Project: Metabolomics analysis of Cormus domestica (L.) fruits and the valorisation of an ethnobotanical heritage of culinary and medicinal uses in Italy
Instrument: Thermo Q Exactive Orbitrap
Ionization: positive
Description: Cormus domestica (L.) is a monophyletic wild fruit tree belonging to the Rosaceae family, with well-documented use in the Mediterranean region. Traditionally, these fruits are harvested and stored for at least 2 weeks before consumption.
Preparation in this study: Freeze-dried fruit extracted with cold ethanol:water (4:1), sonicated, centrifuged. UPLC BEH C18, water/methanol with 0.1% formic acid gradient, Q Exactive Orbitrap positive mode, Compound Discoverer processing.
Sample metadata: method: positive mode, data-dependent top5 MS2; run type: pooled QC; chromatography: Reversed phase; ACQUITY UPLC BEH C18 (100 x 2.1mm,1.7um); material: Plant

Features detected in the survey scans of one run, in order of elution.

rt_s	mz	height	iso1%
44	332.1338	1.2e6	-
44	314.1443	1.1e6	-
44	390.1369	8.2e5	-
44	245.0765	7.3e5	-
44	177.9920	6.5e5	-
44	204.1342	5.9e5	-
45	210.0371	3.4e6	-
45	157.0470	2.6e6	-
45	139.0752	9.9e5	-
46	439.1783	2.9e6	18
46	280.9954	1.3e6	-
46	309.0268	6.9e5	-
47	120.9807	1.2e6	-
47	523.1996	6.8e5	-
48	127.0349	6.7e5	-
48	127.0751	6.7e5	-
48	261.9769	5.5e5	-
48	255.2316	1.5e6	-
48	119.0188	1.0e6	-
48	182.0288	6.5e5	-
48	125.9861	5.6e5	-
50	293.0544	8.4e5	-
50	180.0629	6.3e5	-
50	142.9493	6.0e5	-
50	198.0369	5.7e5	-
51	214.0594	7.0e5	-
51	279.9874	6.3e5	-
51	314.0916	5.7e5	-
52	136.0756	1.2e6	-
52	180.1017	4.6e6	12
52	170.0446	2.4e6	-
52	141.9585	2.3e6	-
52	172.9767	1.3e6	-
52	149.9527	1.2e6	-
52	142.0497	1.1e6	-
52	140.9523	1.1e6	-
52	117.0909	1.0e6	-
52	159.9689	9.2e5	-
52	135.1014	7.3e5	-
52	151.9495	7.1e5	-
52	198.0733	5.9e5	-
53	188.0552	3.9e6	-
53	157.0832	1.3e6	-
53	257.0629	9.2e5	-
53	173.9846	6.9e5	-
54	149.0024	1.2e6	-
54	161.9694	8.8e5	-
54	273.0942	8.7e5	-
54	164.9843	8.3e5	-
54	233.1493	7.6e5	-
55	172.9923	1.1e6	-
56	166.0708	2.7e6	-
56	152.0704	2.4e6	-
56	85.0647	2.1e6	-
56	149.0807	1.2e6	-
56	144.9973	9.9e5	-
56	232.9966	7.6e5	-
56	121.0075	7.1e5	-
56	248.9690	6.2e5	-
56	193.0081	5.7e5	-
56	149.0443	2.7e6	-
56	149.9608	1.5e6	-
56	169.0130	1.2e6	-
56	181.9869	7.7e5	-
56	407.1156	5.7e5	-
58	301.0892	2.7e6	11
59	169.0619	1.8e6	-
59	214.0959	7.8e5	-
59	147.0489	6.4e5	-
59	119.0540	4.1e6	-
59	193.0382	2.2e6	-
59	155.5843	1.7e6	-
59	190.0285	1.7e6	-
59	177.0606	7.1e5	-
59	271.0653	6.6e5	-
59	352.0815	6.5e5	-
59	101.0434	5.5e5	-
59	147.0327	5.5e5	-
60	200.0803	1.7e6	-
60	171.0653	9.5e5	-
60	291.0591	8.9e5	-
60	243.0567	7.1e5	-
60	285.0640	5.8e5	-
61	280.0602	4.4e6	-
61	206.1021	2.4e6	-
61	155.0463	2.2e6	-
61	202.9898	2.0e6	-
61	257.0861	1.7e6	-
61	191.0912	1.7e6	-
61	203.0911	1.6e6	-
61	213.0880	1.5e6	18
61	168.0878	1.4e6	-
61	117.0564	1.1e6	-
61	324.0500	8.6e5	-
61	271.0393	6.4e5	-
62	265.0957	7.0e6	10
62	281.0683	3.8e6	12
62	235.0625	3.7e6	6
62	315.1278	2.4e6	15
62	234.0546	1.8e6	-
62	289.0623	1.6e6	-
62	207.0441	1.5e6	-
62	284.0988	1.2e6	-
62	126.0618	1.0e6	-
62	199.9928	8.7e5	-
62	315.0552	5.8e5	-
62	152.0565	5.5e5	-
63	249.1181	2.0e6	14
63	251.1068	1.2e6	-
63	284.1338	1.0e6	-
63	124.9657	7.0e5	-
63	198.9941	4.9e6	-
63	200.9910	2.8e6	-
63	110.0487	2.8e6	-
63	197.9946	1.9e6	-
63	205.1014	1.3e6	-
63	222.0183	1.1e6	-
63	139.0333	7.8e5	-
63	292.0238	7.0e5	-
63	232.0031	7.0e5	-
63	148.0391	6.8e5	-
63	302.0859	6.5e5	-
63	312.1650	6.3e5	-
63	293.0320	5.9e5	-
63	184.0673	5.8e5	-
64	190.9999	6.9e6	-
64	133.1051	5.6e6	7
64	159.0500	1.4e6	-
64	199.0443	1.4e6	-
64	208.0026	9.3e5	-
64	207.0538	8.3e5	-
64	567.2257	7.8e5	29
64	213.0233	7.7e5	-
64	204.0078	7.6e5	-
64	138.0435	6.8e5	-
64	189.9920	5.9e5	-
65	331.0787	1.9e6	13
65	234.1333	1.7e6	-
65	193.0004	1.6e6	-
65	194.9957	7.0e5	-
67	293.1229	2.6e6	14
67	607.2204	2.2e6	31
68	124.0756	1.1e6	-
69	113.1072	5.7e5	-
70	152.0704	4.0e6	-
70	224.1126	2.7e6	9
70	294.1545	1.6e6	17
70	252.1439	1.0e6	-
71	231.0173	5.6e5	-
71	107.0521	5.5e5	-
71	399.1258	8.8e5	-
71	164.0916	7.0e5	-
71	130.9649	6.9e5	-
71	333.0788	6.6e5	-
74	168.0625	7.7e5	-
75	276.1133	1.7e6	16
75	212.0526	6.2e5	-
76	203.1389	9.5e5	-
76	313.0891	5.6e5	-
77	320.1337	1.1e6	-
78	202.1072	1.8e6	-
78	291.0839	1.1e6	-
78	270.1545	1.0e6	-
79	253.1279	1.2e6	-
79	298.1859	1.1e6	-
80	245.1358	5.8e5	-
81	189.1232	8.6e5	-
82	188.1279	9.9e5	-
82	333.1154	5.9e5	-
83	153.0520	3.4e6	7
83	148.0966	6.3e5	-
84	173.0781	2.8e6	-
84	151.0963	9.4e5	-
84	196.1542	8.3e5	-
84	155.0338	8.0e5	-
85	215.0548	6.1e6	10
85	268.1025	5.5e6	-
85	233.0654	5.0e6	10
85	263.0760	1.1e6	-
85	399.1259	9.0e5	-
85	303.0685	7.7e5	-
85	169.0497	7.1e5	-
86	251.0759	1.3e6	-
86	289.0319	7.9e5	-
86	130.9649	7.4e5	-
87	325.0892	4.9e6	14
88	159.1126	9.4e5	-
88	181.0945	6.0e5	-
89	120.9807	1.8e6	-
90	172.9922	1.6e6	-
90	279.9875	7.5e5	-
90	257.0993	6.5e5	-
92	303.1049	7.7e5	-
92	190.1436	7.1e5	-
92	163.9649	5.7e5	-
92	139.0388	2.3e6	-
92	323.0735	1.1e6	-
92	287.1100	8.3e5	-
94	231.0837	6.0e6	9
96	239.0887	5.8e5	-
96	185.0782	2.9e6	8
97	87.0803	2.6e6	6
97	265.0229	1.6e6	-
97	144.9973	1.5e6	-
97	383.1157	6.7e5	-
97	200.0440	6.2e5	-
98	283.2630	1.5e6	-
98	245.0994	1.0e6	-
98	288.9894	6.2e5	-
99	201.1094	2.1e6	-
99	280.9954	1.6e6	-
99	113.9636	1.5e6	-
99	317.1206	1.1e6	-
99	116.9718	9.3e5	-
99	90.9476	6.1e5	-
99	282.9957	6.0e5	-
101	232.1177	9.3e5	-
102	121.0075	1.0e6	-
103	262.1647	9.3e5	-
105	120.9807	1.9e6	-
105	261.0943	7.3e5	-
105	187.1327	6.3e5	-
105	150.9687	2.9e6	-
105	118.9425	9.7e5	-
105	136.9530	8.0e5	-
107	171.0987	7.4e5	-
108	244.2018	1.6e6	14
109	399.1259	7.5e5	-
113	143.0701	1.2e6	-
113	161.0807	8.8e5	-
113	125.0596	2.6e6	7
113	120.9806	1.8e6	-
113	141.0544	1.2e6	-
114	102.9701	3.7e6	-
114	245.1358	1.3e6	-
114	187.0079	1.3e6	-
114	122.9737	7.7e5	-
115	136.1120	3.2e6	9
116	199.0573	9.2e5	-
116	103.0541	6.5e5	-
118	197.0778	5.6e5	-
119	220.1177	8.4e5	-
120	120.9807	1.8e6	-
121	329.1205	1.7e6	15
121	248.1490	7.0e5	-
121	145.0857	6.6e5	-
121	153.0544	6.1e5	-
122	159.0130	3.6e6	-
122	121.9660	1.3e6	-
122	161.9694	1.3e6	-
122	225.0730	1.2e6	-
122	160.9597	1.0e6	-
122	139.0752	9.0e5	-
122	105.0032	8.0e5	-
122	120.9807	1.8e6	-
122	177.9558	8.9e5	-
123	257.2472	8.8e5	-
124	123.9643	5.7e5	-
125	211.0573	5.5e5	-
126	149.9608	2.7e6	-
126	153.0544	6.2e5	-
126	271.2630	8.8e5	-
127	185.0781	1.8e6	-
127	206.0446	1.8e6	-
128	141.9585	4.1e6	-
130	111.0231	1.5e6	-
131	120.9807	1.8e6	-
131	139.0180	8.2e5	-
131	157.0495	6.2e5	-
132	130.9650	1.1e6	-
133	134.0599	1.2e6	-
133	155.0338	1.1e6	-
133	148.9756	1.0e6	-
133	182.0289	9.0e5	-
133	174.0523	8.1e5	-
133	167.9632	7.2e5	-
133	339.0686	6.9e5	-
133	334.1129	5.7e5	-
134	289.1256	1.2e6	14
135	167.9713	7.5e5	-
135	241.1044	5.9e5	-
135	315.1049	5.6e5	-
138	216.1229	5.7e5	-
139	127.0752	1.1e6	-
139	153.0545	6.6e5	-
139	311.0736	3.5e6	13
139	289.0917	1.2e6	16
140	159.9690	1.7e6	-
142	148.9757	9.9e5	-
142	183.0624	7.7e5	-
142	185.0779	5.8e5	-
144	197.0780	5.7e5	-
146	275.1100	6.3e5	-
147	207.0238	7.2e5	-
147	153.0544	5.5e5	-
147	247.0123	1.7e6	-
148	339.1049	5.9e6	15
148	137.0596	4.2e6	8
148	334.1494	9.9e5	17
148	201.0158	5.5e5	-
149	261.9769	1.3e6	-
149	89.0232	1.1e6	-
150	262.9849	1.1e6	-
151	323.0736	1.4e6	15
153	355.0998	5.7e6	14
153	171.0652	1.7e6	-
153	183.0986	1.1e6	-
154	104.9633	2.2e6	-
154	146.0599	1.9e6	-
154	392.0950	6.6e5	-
155	102.9702	3.2e6	-
155	120.9807	1.6e6	-
156	203.1389	6.6e5	-
158	222.1486	2.1e6	18
158	140.0680	1.9e6	-
158	178.1225	1.4e6	14
159	157.0833	2.0e6	-
160	353.0842	6.0e6	13
160	242.0997	4.4e6	9
160	169.0495	3.5e6	9
160	348.1287	2.6e6	14
161	119.0188	1.9e6	-
161	151.0364	5.7e5	-
162	116.9858	6.1e6	-
163	139.0752	1.2e6	-
163	354.1756	8.1e5	-
164	111.0440	6.7e6	7
164	359.1310	1.9e6	-
164	329.1205	6.9e5	-
164	142.0862	5.9e5	-
165	182.0785	1.4e6	-
165	135.0438	7.2e5	-
165	323.1100	3.3e6	14
166	181.9870	1.4e6	-
166	273.0943	1.2e6	-
166	339.0839	6.9e5	-
167	211.0938	1.9e6	10
167	231.0836	1.5e6	-
167	185.0780	1.3e6	-
168	303.1050	1.4e6	-
168	347.0949	7.3e5	-
169	206.1385	1.1e6	-
169	217.1044	4.3e6	8
169	195.1226	2.3e6	-
169	163.0312	2.0e6	-
169	454.0188	1.8e6	-
169	455.0266	1.7e6	22
169	243.1201	1.2e6	-
169	240.1803	1.2e6	-
169	226.5465	1.1e6	-
169	111.0803	1.1e6	-
169	431.0448	9.3e5	-
169	557.1479	7.1e5	-
169	163.0287	6.7e5	-
169	762.1080	6.3e5	52
169	217.5412	6.1e5	-
169	266.1962	5.9e5	-
170	370.1128	5.4e6	16
170	372.1287	5.4e6	20
170	398.1443	3.1e6	23
170	193.0705	3.1e6	8
170	179.0336	2.2e6	-
170	551.1229	1.6e6	-
170	157.0495	1.3e6	-
170	171.1016	1.1e6	-
170	234.1698	9.2e5	-
170	391.0419	6.2e5	-
171	222.1123	8.4e5	-
171	124.0756	6.2e5	-
172	194.1174	3.0e6	-
172	136.1119	2.9e6	-
172	345.1302	8.9e5	-
172	167.0693	6.2e5	-
172	346.1855	6.1e5	-
173	318.1546	2.5e6	19
173	138.0912	9.5e5	-
173	183.0987	3.6e6	8
173	161.1170	1.8e6	-
173	206.1749	1.5e6	-
173	457.0270	5.8e5	-
174	143.1065	2.6e6	8
174	125.0960	1.0e6	-
174	107.0854	9.0e5	-
174	232.1541	6.3e5	-
175	423.0766	7.4e5	-
175	384.1142	6.7e5	-
176	393.0578	4.5e6	16
176	371.0971	3.2e6	18
176	374.0755	2.8e6	34
176	729.1636	1.7e6	36
176	379.0893	1.7e6	-
176	117.0333	1.6e6	-
176	728.1708	1.6e6	65
176	726.2236	1.5e6	37
176	373.1129	1.3e6	-
176	145.0281	1.2e6	-
176	226.1282	1.2e6	-
176	385.1126	1.2e6	-
176	107.0490	1.1e6	-
176	551.6247	1.1e6	44
